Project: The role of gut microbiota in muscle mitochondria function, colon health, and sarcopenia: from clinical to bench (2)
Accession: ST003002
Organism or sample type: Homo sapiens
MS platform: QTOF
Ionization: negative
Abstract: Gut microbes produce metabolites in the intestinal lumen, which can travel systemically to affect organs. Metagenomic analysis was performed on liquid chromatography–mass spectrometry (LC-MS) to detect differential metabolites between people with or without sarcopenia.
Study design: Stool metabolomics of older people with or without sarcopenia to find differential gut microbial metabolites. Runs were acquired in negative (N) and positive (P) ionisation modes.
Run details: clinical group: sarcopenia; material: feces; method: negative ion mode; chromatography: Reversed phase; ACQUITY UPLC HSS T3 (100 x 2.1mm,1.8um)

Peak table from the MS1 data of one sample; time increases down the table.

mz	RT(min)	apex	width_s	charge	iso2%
438.095	6.09	5.7e2	3	-	-
103.977	6.10	4.1e2	8	-	-
429.284	6.10	3.9e2	4	-	-
539.304	6.10	2.8e2	6	-	-
489.305	6.10	9.7e2	4	-	-
981.016	6.10	3.2e2	8	-	-
563.215	6.10	3.2e2	2	-	-
487.231	6.11	1.1e3	3	-	-
305.175	6.11	5.6e2	2	-	-
550.221	6.11	3.8e2	2	-	-
369.225	6.11	2.9e2	2	-	-
138.019	6.11	2.4e2	3	-	-
287.222	6.13	7.4e2	3	-	-
341.196	6.14	5.9e2	8	-	-
171.103	6.14	3.0e2	3	-	-
482.285	6.15	4.7e2	3	-	-
455.264	6.15	4.6e2	28	-	-
222.830	6.15	4.1e2	18	-	-
218.006	6.15	3.7e2	2	-	-
483.292	6.15	3.2e2	2	-	-
255.159	6.15	2.9e2	5	-	-
241.144	6.16	4.3e2	21	-	-
520.908	6.16	2.7e2	7	-	-
439.269	6.17	5.2e2	42	-	-
298.145	6.18	5.1e2	3	-	-
369.225	6.18	3.4e2	6	-	-
443.209	6.18	3.1e2	2	-	-
394.243	6.19	8.0e2	8	-	-
194.956	6.19	3.5e2	7	-	-
367.223	6.20	5.2e2	12	-	-
391.178	6.20	4.2e2	9	-	-
371.242	6.20	4.0e2	10	-	-
537.288	6.20	3.1e2	7	-	-
172.882	6.20	2.7e2	3	-	-
405.263	6.20	5.0e2	10	-	-
214.070	6.21	4.0e2	2	-	-
257.175	6.21	3.7e2	2	-	-
127.113	6.21	3.3e2	4	-	-
253.828	6.21	2.8e2	5	-	-
211.095	6.22	9.6e2	3	-	-
287.081	6.22	9.4e2	3	-	-
243.160	6.22	3.7e2	21	-	-
451.269	6.23	7.9e2	3	-	-
411.237	6.23	4.9e2	17	-	-
290.055	6.23	4.7e2	3	-	-
103.977	6.23	3.5e2	4	-	-
153.868	6.23	3.1e2	6	-	-
171.103	6.23	2.9e2	2	-	-
159.045	6.24	9.7e2	4	-	-
204.030	6.24	1.0e3	4	-	-
459.238	6.24	9.5e2	3	-	-
522.232	6.25	4.8e2	2	-	-
611.342	6.25	4.6e2	7	-	-
463.232	6.26	1.1e3	3	-	-
220.846	6.26	5.0e2	72	-	-
395.245	6.26	3.7e2	7	-	-
609.327	6.27	5.1e2	6	-	-
218.006	6.27	3.6e2	11	-	-
457.222	6.28	5.2e2	4	-	-
424.050	6.28	5.1e2	2	-	-
257.175	6.29	3.5e2	17	-	-
173.013	6.31	3.8e2	28	-	-
103.977	6.31	3.6e2	3	-	-
405.264	6.31	3.5e2	3	-	-
183.102	6.31	3.2e2	3	-	-
488.248	6.32	5.6e2	4	-	-
158.847	6.32	3.4e2	4	-	-
467.274	6.32	2.9e2	5	-	-
211.000	6.34	3.1e2	5	-	-
493.291	6.34	3.0e2	2	-	-
496.272	6.34	5.0e2	3	-	-
194.956	6.34	4.4e2	44	-	-
141.128	6.35	8.9e2	36	-	-
195.771	6.36	3.7e2	7	-	-
511.324	6.36	2.7e2	4	-	-
364.939	6.37	2.5e2	5	-	-
469.227	6.38	4.9e2	5	-	-
391.178	6.38	2.7e2	4	-	-
110.984	6.39	3.0e2	8	-	-
195.933	6.39	8.7e2	64	-	-
258.819	6.39	3.9e2	30	-	-
463.268	6.39	3.4e2	7	-	-
485.217	6.39	2.7e2	2	-	-
285.207	6.40	3.7e2	3	-	-
520.908	6.40	2.9e2	10	-	-
192.958	6.41	9.4e2	105	-	-
465.286	6.41	3.2e2	7	-	-
481.280	6.41	3.1e2	7	-	-
363.941	6.41	2.6e2	2	-	-
467.299	6.42	4.2e2	12	-	-
256.822	6.42	4.1e2	25	-	-
179.841	6.42	2.5e2	6	-	-
343.212	6.43	3.5e2	8	-	-
222.831	6.44	3.8e2	8	-	-
501.319	6.44	3.2e2	2	-	-
409.171	6.44	5.6e2	4	-	-
511.235	6.44	4.0e2	3	-	-
253.827	6.44	3.0e2	4	-	-
407.112	6.45	5.6e2	2	-	-
983.989	6.45	3.9e2	152	-	-
155.144	6.46	3.6e2	7	-	-
449.290	6.46	3.6e2	6	-	-
373.168	6.47	3.3e2	10	-	-
365.197	6.47	3.2e2	9	-	-
217.850	6.49	4.1e2	35	-	-
319.166	6.49	4.0e2	14	-	-
981.013	6.49	2.8e2	5	-	-
589.301	6.49	1.1e3	4	1	-
407.278	6.49	4.2e2	12	-	-
241.144	6.49	2.8e2	2	-	-
110.984	6.49	2.8e2	8	-	-
153.868	6.50	3.7e2	9	-	-
329.232	6.51	1.1e3	16	-	-
172.883	6.51	3.6e2	19	-	-
411.236	6.52	3.0e2	3	-	-
493.303	6.52	2.8e2	4	-	-
343.212	6.54	6.9e2	3	-	-
158.847	6.54	3.1e2	4	-	-
469.225	6.54	1.1e3	4	1	-
446.290	6.56	8.3e2	3	-	-
492.278	6.56	4.3e2	3	-	-
493.289	6.56	3.3e2	5	-	-
255.159	6.56	3.1e2	2	-	-
299.165	6.57	8.3e2	3	-	-
335.142	6.57	3.8e2	2	-	-
103.977	6.57	3.7e2	16	-	-
362.160	6.58	6.6e2	3	-	-
198.907	6.58	5.1e2	98	-	-
441.284	6.59	7.5e2	6	-	-
427.270	6.59	3.5e2	5	-	-
467.273	6.59	2.7e2	3	-	-
487.289	6.59	2.3e2	3	-	-
463.246	6.59	8.1e2	4	-	-
114.934	6.59	3.0e2	4	-	-
551.303	6.60	1.0e3	9	1	-
392.228	6.60	3.8e2	5	-	-
395.243	6.60	2.9e2	3	-	-
321.206	6.62	1.1e3	4	-	-
421.306	6.63	7.1e2	2	-	-
535.299	6.63	7.1e2	2	-	-
255.159	6.63	4.6e2	22	-	-
481.325	6.63	4.0e2	2	-	-
609.326	6.64	3.5e2	6	-	-
471.238	6.64	3.0e2	6	-	-
364.937	6.64	2.6e2	11	-	-
449.289	6.64	4.7e2	8	-	-
399.183	6.64	4.0e2	4	-	-
411.237	6.64	3.2e2	5	-	-
514.264	6.65	5.4e2	2	-	-
405.263	6.66	1.2e3	4	-	-
611.342	6.66	4.9e2	7	-	-
441.241	6.66	3.4e2	4	-	-
283.150	6.66	3.0e2	4	-	-
465.286	6.67	4.5e2	34	-	-
371.189	6.67	3.2e2	3	-	-
389.268	6.68	4.4e2	3	-	-
241.057	6.69	8.8e2	4	-	-
443.255	6.70	5.2e2	2	-	-
443.210	6.70	3.3e2	3	-	-
467.274	6.70	2.8e2	3	-	-
197.931	6.71	3.2e2	3	-	-
529.866	6.71	2.9e2	4	-	-
397.260	6.71	2.6e2	2	-	-
625.358	6.73	6.7e2	5	1	-
243.160	6.73	6.2e2	5	-	-
391.117	6.73	5.2e2	2	-	-
110.984	6.73	3.8e2	28	-	-
217.849	6.73	3.1e2	4	-	-
469.316	6.73	3.0e2	5	-	-
222.832	6.74	3.8e2	11	-	-
158.939	6.74	2.9e2	8	-	-
211.000	6.74	2.7e2	6	-	-
317.066	6.75	5.1e2	8	-	-
481.279	6.75	4.2e2	7	-	-
173.013	6.75	3.5e2	19	-	-
241.145	6.75	2.8e2	3	-	-
270.974	6.76	2.9e2	8	-	-
222.952	6.77	1.3e3	97	-	-
421.255	6.77	3.2e2	4	-	-
437.253	6.77	2.6e2	5	-	-
211.946	6.79	7.4e2	50	-	-
463.305	6.79	3.4e2	2	-	-
417.321	6.79	9.0e2	48	-	-
498.287	6.79	7.3e2	5	-	-
119.947	6.80	4.5e2	74	-	-
258.819	6.81	3.5e2	6	-	-
377.199	6.82	4.0e2	4	-	-
493.313	6.82	3.5e2	15	-	-
217.850	6.82	3.1e2	5	-	-
467.298	6.83	6.9e2	41	-	-
493.291	6.83	3.5e2	12	-	-
427.267	6.83	2.9e2	3	-	-
537.288	6.83	3.8e2	5	-	-
981.015	6.84	3.1e2	4	-	-
490.264	6.85	3.3e2	5	-	-
293.175	6.86	6.4e2	3	-	-
397.258	6.86	3.8e2	8	-	-
506.310	6.86	3.8e2	2	-	-
183.139	6.87	6.7e2	4	-	-
432.260	6.87	6.6e2	3	-	-
329.232	6.87	6.3e2	3	-	-
405.240	6.87	3.3e2	3	-	-
520.327	6.88	9.3e2	3	-	-
357.173	6.88	5.8e2	12	-	-
143.991	6.88	3.7e2	10	-	-
218.005	6.88	3.2e2	7	-	-
443.256	6.89	9.9e2	3	-	-
210.949	6.89	7.1e2	59	-	-
470.274	6.89	4.1e2	5	-	-
521.345	6.89	3.9e2	25	-	-
491.299	6.89	3.5e2	27	-	-
364.938	6.89	2.7e2	3	-	-
335.186	6.90	3.7e2	2	-	-
197.905	6.91	9.4e2	41	-	-
311.185	6.91	5.1e2	2	-	-
377.199	6.91	4.1e2	6	-	-
155.144	6.92	7.0e2	39	-	-
187.134	6.93	7.9e2	3	-	-
479.300	6.93	6.5e2	4	-	-
391.284	6.93	6.2e2	10	-	-
499.285	6.93	4.4e2	4	-	-
218.876	6.94	7.0e2	28	-	-
437.253	6.94	3.0e2	6	-	-
497.346	6.95	5.1e2	7	-	-
297.150	6.96	8.6e2	3	-	-
448.305	6.96	7.6e2	3	-	-
360.144	6.96	7.4e2	3	-	-
551.304	6.96	2.9e2	6	-	-
634.888	6.96	2.6e2	2	-	-
391.118	6.97	6.1e2	2	-	-
393.276	6.97	5.1e2	70	-	-
473.302	6.97	4.2e2	2	-	-
285.206	6.97	3.0e2	6	-	-
955.968	6.98	4.9e2	337	-	-
377.232	6.98	3.6e2	2	-	-
364.937	6.98	2.9e2	5	-	-
529.867	6.98	2.6e2	7	-	-
175.051	6.99	8.6e2	3	-	-
301.096	6.99	4.3e2	2	-	-
225.111	6.99	4.1e2	2	-	-
197.931	6.99	2.9e2	8	-	-
285.076	7.00	9.9e2	3	-	-
552.107	7.00	3.2e2	2	-	-
550.109	7.00	3.1e2	2	-	-
498.315	7.01	6.7e2	3	-	-
466.291	7.01	3.3e2	2	-	-
434.274	7.01	2.6e2	3	-	-
405.261	7.03	1.3e3	3	-	-
441.241	7.03	3.9e2	2	-	-
173.013	7.03	3.7e2	17	-	-
270.974	7.03	2.9e2	5	-	-
239.164	7.03	4.3e2	2	-	-
319.164	7.03	3.6e2	5	-	-
243.790	7.03	3.2e2	11	-	-
269.175	7.06	5.7e2	4	-	-
410.230	7.07	8.4e2	5	-	-
407.279	7.07	6.4e2	3	-	-
553.319	7.07	5.2e2	9	-	-
387.253	7.07	5.0e2	3	-	-
172.883	7.07	4.0e2	30	-	-
451.305	7.08	9.9e2	3	-	-
141.017	7.08	9.5e2	125	-	-
427.261	7.08	6.2e2	3	-	-
537.341	7.08	3.6e2	6	-	-
432.258	7.09	9.3e2	10	-	-
429.284	7.09	6.4e2	8	-	-
211.000	7.09	4.0e2	2	-	-
439.268	7.09	3.9e2	17	-	-
319.166	7.09	3.3e2	9	-	-
101.002	7.09	3.3e2	5	-	-
317.175	7.10	1.1e3	3	-	-
591.316	7.10	3.8e2	4	-	-
469.314	7.12	4.4e2	19	-	-
467.275	7.12	3.8e2	10	-	-
629.309	7.13	6.0e2	4	-	-
377.199	7.13	5.7e2	5	-	-
673.306	7.13	7.2e2	4	1	-
511.324	7.13	6.7e2	42	-	-
625.321	7.13	5.8e2	4	-	-
259.182	7.13	5.6e2	3	-	-
459.297	7.13	5.3e2	3	-	-
691.306	7.13	4.9e2	3	-	-
537.337	7.13	3.4e2	14	-	-
327.217	7.13	2.9e2	3	-	-
155.865	7.14	1.1e3	7	-	-
693.314	7.14	1.1e3	4	1	-
680.324	7.14	8.7e2	4	1	-
695.273	7.14	8.2e2	3	-	-
696.286	7.14	7.8e2	4	-	-
756.187	7.14	6.3e2	2	-	-
549.342	7.14	5.1e2	3	-	-
423.273	7.14	4.8e2	31	-	-
758.187	7.14	4.8e2	2	-	-
289.154	7.14	4.5e2	2	-	-
643.331	7.14	4.1e2	2	-	-
371.188	7.14	3.7e2	4	-	-
689.298	7.14	3.0e2	2	-	-
193.816	7.15	3.6e2	33	-	-
437.253	7.15	3.2e2	5	-	-
675.319	7.15	3.2e2	3	-	-
485.123	7.16	4.7e2	2	-	-
449.148	7.16	4.3e2	2	-	-
218.006	7.16	2.5e2	5	-	-
410.230	7.17	6.7e2	3	-	-
356.170	7.17	6.4e2	4	-	-
222.830	7.17	3.4e2	13	-	-
236.104	7.18	3.6e2	2	-	-
221.155	7.18	3.1e2	2	-	-
143.107	7.18	3.0e2	3	-	-
513.288	7.18	4.4e2	4	-	-
768.860	7.18	2.7e2	4	-	-
539.357	7.19	4.4e2	31	-	-
197.963	7.19	3.4e2	4	-	-
257.175	7.21	3.5e2	6	-	-
447.227	7.22	7.1e2	3	-	-
554.110	7.22	4.4e2	3	-	-
223.134	7.22	4.1e2	3	-	-
476.259	7.22	3.5e2	2	-	-
801.523	7.22	3.4e2	2	-	-
449.239	7.22	3.4e2	2	-	-
496.334	7.22	3.0e2	3	-	-
510.312	7.22	2.6e2	3	-	-
550.110	7.23	1.2e3	4	1	95
474.246	7.23	1.1e3	3	-	-
485.256	7.23	9.9e2	4	-	-
537.228	7.23	3.9e2	4	-	-
509.218	7.23	3.3e2	2	-	-
432.259	7.23	1.3e3	3	1	-
471.270	7.23	9.7e2	4	-	-
422.100	7.23	7.8e2	2	-	-
405.239	7.23	6.8e2	4	-	-
407.240	7.23	3.4e2	2	-	-
539.303	7.23	3.1e2	12	-	-
509.309	7.24	6.0e2	26	-	-
407.279	7.25	6.2e2	2	-	-
429.284	7.25	4.4e2	2	-	-
425.289	7.26	3.9e2	10	-	-
455.267	7.28	1.2e3	3	1	36
419.289	7.28	5.3e2	2	-	-
401.279	7.28	4.7e2	2	-	-
533.283	7.28	4.1e2	2	-	-
467.275	7.28	3.5e2	5	-	-
523.310	7.28	3.7e2	12	-	-
101.002	7.28	2.9e2	5	-	-
381.171	7.29	6.9e2	7	-	-
269.248	7.29	3.5e2	42	-	-
634.888	7.30	3.3e2	9	-	-
222.830	7.31	3.3e2	9	-	-
224.827	7.31	2.4e2	4	-	-
523.362	7.33	3.7e2	13	-	-
499.916	7.33	3.4e2	16	-	-
214.153	7.33	3.1e2	4	-	-
497.345	7.33	2.3e2	3	-	-
319.190	7.34	1.0e3	3	-	-
201.834	7.35	4.5e2	21	-	-
473.217	7.35	3.3e2	2	-	-
189.861	7.35	3.1e2	9	-	-
321.207	7.36	5.1e2	3	-	-
270.974	7.36	3.1e2	19	-	-
493.308	7.37	5.5e2	3	-	-
119.947	7.37	3.7e2	14	-	-
496.333	7.37	3.4e2	6	-	-
448.253	7.37	5.5e2	5	-	-
387.253	7.37	4.7e2	3	-	-
364.938	7.37	3.6e2	13	-	-
768.861	7.37	2.8e2	4	-	-
211.000	7.38	4.3e2	8	-	-
101.002	7.39	3.5e2	4	-	-
315.253	7.40	6.8e2	4	-	-
479.311	7.40	5.7e2	3	-	-
401.280	7.40	5.0e2	2	-	-
194.955	7.40	3.7e2	10	-	-
199.902	7.40	3.7e2	8	-	-
770.862	7.40	3.1e2	3	-	-
419.290	7.41	5.8e2	2	-	-
465.317	7.41	5.5e2	5	-	-
201.025	7.42	5.6e2	19	-	-
441.284	7.43	3.9e2	7	-	-
497.345	7.44	4.2e2	6	-	-
467.299	7.44	3.6e2	5	-	-
439.268	7.44	2.5e2	2	-	-
449.243	7.45	1.3e3	3	1	29
487.271	7.45	5.6e2	9	-	-
428.228	7.45	5.4e2	5	-	-
511.233	7.45	4.8e2	3	-	-
197.963	7.45	2.9e2	2	-	-
805.555	7.46	4.3e2	2	-	-
490.265	7.46	3.9e2	2	-	-
573.195	7.46	3.6e2	3	-	-
555.221	7.46	3.5e2	2	-	-
523.362	7.46	3.2e2	7	-	-
539.243	7.47	4.2e2	3	-	-
555.126	7.47	3.7e2	2	-	-
173.013	7.47	3.2e2	3	-	-
222.829	7.47	3.0e2	2	-	-
199.133	7.47	2.4e2	4	-	-
556.120	7.47	4.4e2	3	-	-
119.947	7.47	3.3e2	3	-	-
477.320	7.47	2.6e2	4	-	-
389.267	7.50	3.8e2	3	-	-
